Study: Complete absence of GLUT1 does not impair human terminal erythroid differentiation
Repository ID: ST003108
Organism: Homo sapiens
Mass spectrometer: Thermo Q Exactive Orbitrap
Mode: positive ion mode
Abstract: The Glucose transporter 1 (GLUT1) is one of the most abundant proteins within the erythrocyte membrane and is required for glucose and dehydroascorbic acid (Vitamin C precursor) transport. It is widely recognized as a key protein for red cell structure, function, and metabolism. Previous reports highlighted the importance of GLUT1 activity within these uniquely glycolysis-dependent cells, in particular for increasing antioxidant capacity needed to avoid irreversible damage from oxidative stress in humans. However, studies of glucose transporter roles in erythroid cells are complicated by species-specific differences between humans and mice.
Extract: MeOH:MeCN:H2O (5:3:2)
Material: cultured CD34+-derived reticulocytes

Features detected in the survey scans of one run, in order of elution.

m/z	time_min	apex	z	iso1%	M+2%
213.084	0.63	1.1e5	-	-	-
476.913	0.63	1.0e5	-	-	-
278.982	0.63	9.5e4	-	-	-
199.990	0.63	8.5e4	-	-	-
394.899	0.63	7.8e4	-	-	-
381.046	0.63	7.8e4	-	-	-
289.897	0.63	7.7e4	-	-	-
484.276	0.64	2.8e5	-	-	-
263.008	0.64	2.0e5	-	-	-
152.022	0.64	1.8e5	-	-	-
72.056	0.64	1.1e5	-	-	-
198.876	0.64	1.1e5	-	-	-
335.063	0.64	1.1e5	-	-	-
338.985	0.64	1.0e5	-	-	-
115.050	0.64	7.4e4	-	-	-
230.943	0.64	6.7e4	-	-	-
127.050	0.64	5.8e4	-	-	-
186.131	0.64	6.3e4	-	-	-
354.169	0.65	2.5e5	-	-	-
686.097	0.65	2.4e5	-	-	-
144.066	0.65	2.2e5	-	-	-
178.071	0.65	1.7e5	-	-	-
80.050	0.65	1.5e5	-	-	-
428.036	0.65	1.2e5	-	-	-
702.071	0.65	1.0e5	-	-	-
249.072	0.65	6.0e4	-	-	-
127.039	0.65	2.6e5	-	-	-
323.011	0.65	2.0e5	-	-	-
198.097	0.65	1.9e5	-	-	-
386.026	0.65	1.5e5	-	-	-
138.055	0.65	1.5e5	-	-	-
186.076	0.65	1.3e5	-	-	-
109.029	0.65	1.1e5	-	-	-
320.108	0.65	1.0e5	-	-	-
134.117	0.65	9.5e4	-	-	-
524.057	0.65	9.5e4	-	-	-
254.836	0.65	9.4e4	-	-	-
180.087	0.65	9.2e4	-	-	-
69.034	0.65	8.0e4	-	-	-
325.112	0.65	7.4e4	-	-	-
99.045	0.65	7.0e4	-	-	-
206.102	0.66	2.0e5	-	-	-
101.097	0.66	1.8e5	-	-	-
101.060	0.66	1.8e5	-	-	-
88.022	0.66	1.7e5	-	-	-
136.062	0.66	1.5e5	-	-	-
238.038	0.66	1.4e5	-	-	-
283.019	0.66	1.1e5	-	-	-
71.050	0.66	1.0e5	-	-	-
201.016	0.66	5.3e4	-	-	-
123.044	0.66	3.1e5	-	-	-
137.046	0.66	3.0e5	-	-	-
261.037	0.66	2.7e5	-	-	-
651.115	0.66	2.6e5	-	-	-
256.850	0.66	2.6e5	-	-	-
194.118	0.66	2.5e5	-	-	-
189.073	0.66	2.5e5	-	-	-
418.125	0.66	2.4e5	-	-	-
85.066	0.66	2.4e5	-	-	-
659.138	0.66	2.3e5	-	-	-
162.076	0.66	2.3e5	-	-	-
155.081	0.66	2.3e5	-	-	-
162.022	0.66	2.2e5	-	-	-
485.358	0.66	2.2e5	-	-	-
828.087	0.66	2.1e5	-	-	-
628.109	0.66	2.1e5	-	-	-
828.254	0.66	2.1e5	-	-	-
582.157	0.66	2.0e5	-	-	-
215.139	0.66	2.0e5	-	-	-
306.093	0.66	1.9e5	-	-	-
191.048	0.66	1.9e5	-	-	-
276.071	0.66	1.8e5	-	-	-
360.083	0.66	1.8e5	-	-	-
213.123	0.66	1.8e5	-	-	-
349.055	0.66	1.7e5	-	-	-
709.934	0.66	1.7e5	-	-	-
410.122	0.66	1.6e5	-	-	-
434.099	0.66	1.6e5	-	-	-
288.118	0.66	1.6e5	-	-	-
76.023	0.66	1.5e5	-	-	-
172.133	0.66	1.5e5	-	-	-
709.790	0.66	1.4e5	-	-	-
224.128	0.66	1.4e5	-	-	-
262.128	0.66	1.3e5	-	-	-
358.047	0.66	1.3e5	-	-	-
328.074	0.66	1.3e5	-	-	-
313.064	0.66	1.3e5	-	-	-
376.057	0.66	1.3e5	-	-	-
262.165	0.66	1.2e5	-	-	-
342.073	0.66	1.2e5	-	-	-
147.044	0.66	1.1e5	-	-	-
83.050	0.66	1.0e5	-	-	-
139.002	0.66	1.0e5	-	-	-
466.006	0.66	1.0e5	-	-	-
118.123	0.66	9.8e4	-	-	-
329.038	0.66	9.7e4	-	-	-
421.958	0.66	9.7e4	-	-	-
142.032	0.66	9.5e4	-	-	-
487.987	0.66	8.7e4	-	-	-
242.152	0.66	8.5e4	-	-	-
